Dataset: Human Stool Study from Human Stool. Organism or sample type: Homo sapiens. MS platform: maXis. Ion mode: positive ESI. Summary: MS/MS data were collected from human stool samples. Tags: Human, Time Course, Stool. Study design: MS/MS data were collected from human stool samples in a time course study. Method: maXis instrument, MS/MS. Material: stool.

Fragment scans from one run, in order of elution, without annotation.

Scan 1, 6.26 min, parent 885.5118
  180.0958; 5
  281.0079; 5
  343.1673; 8
  447.2448; 5
  580.0837; 5
  626.0601; 5
  760.4192; 16
  761.4394; 6
  883.4910; 7
  885.5152; 100

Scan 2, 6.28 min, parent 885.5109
  343.1674; 9
  455.1831; 6
  462.7503; 6
  468.2520; 8
  593.3330; 8
  637.3563; 6
  760.4226; 16
  761.4283; 11
  883.4883; 9
  885.5082; 100

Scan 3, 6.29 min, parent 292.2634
  115.9589; 33
  117.9971; 14
  121.0645; 14
  129.0593; 13
  168.0299; 15
  204.0975; 16
  214.0500; 12
  235.0648; 12
  272.1326; 13
  292.2633; 100

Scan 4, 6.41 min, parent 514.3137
  107.0870; 19
  204.1601; 12
  213.1670; 12
  257.1267; 12
  258.9282; 12
  261.0256; 12
  331.2237; 15
  388.1293; 14
  452.0971; 15
  514.3132; 100

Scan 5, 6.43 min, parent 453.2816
  126.0927; 14
  180.1053; 13
  181.1044; 13
  201.1611; 15
  349.2311; 14
  393.2618; 21
  394.2749; 15
  401.3216; 13
  451.2637; 16
  453.2828; 100

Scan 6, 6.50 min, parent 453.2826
  181.0503; 3
  235.1378; 2
  295.1523; 2
  351.2483; 13
  352.2545; 5
  375.2500; 5
  377.2477; 2
  393.2617; 12
  451.2689; 4
  453.2823; 100

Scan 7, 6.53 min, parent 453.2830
  174.0704; 3
  195.0867; 3
  215.1384; 3
  351.2529; 11
  352.2470; 3
  375.2512; 8
  376.2586; 3
  393.2600; 11
  451.2624; 4
  453.2834; 100

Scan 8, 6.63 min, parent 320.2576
  101.0599; 7
  135.0712; 8
  147.1122; 7
  148.0661; 7
  185.1346; 11
  191.1421; 10
  222.1044; 7
  226.2741; 7
  235.1171; 7
  320.2560; 100

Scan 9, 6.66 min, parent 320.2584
  110.0727; 10
  119.0847; 12
  129.0781; 10
  133.9968; 12
  135.1244; 10
  173.1365; 10
  197.1186; 10
  274.1367; 18
  275.1777; 10
  320.2579; 100

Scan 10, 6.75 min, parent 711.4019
  126.0959; 19
  139.0482; 17
  179.0183; 16
  201.1270; 26
  203.0655; 15
  271.2157; 16
  279.1345; 100
  280.1400; 51
  281.1410; 15
  446.3384; 30

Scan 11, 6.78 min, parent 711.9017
  279.1341; 100
  279.1784; 17
  280.1316; 15
  307.8022; 13
  326.1318; 13
  337.1321; 17
  346.1158; 21
  447.3275; 15
  485.2793; 15
  668.4337; 14

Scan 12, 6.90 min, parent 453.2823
  125.0230; 13
  300.1088; 14
  375.2522; 13
  380.4452; 14
  391.2464; 20
  393.2567; 32
  394.2613; 13
  402.2036; 13
  451.2702; 81
  453.2797; 100
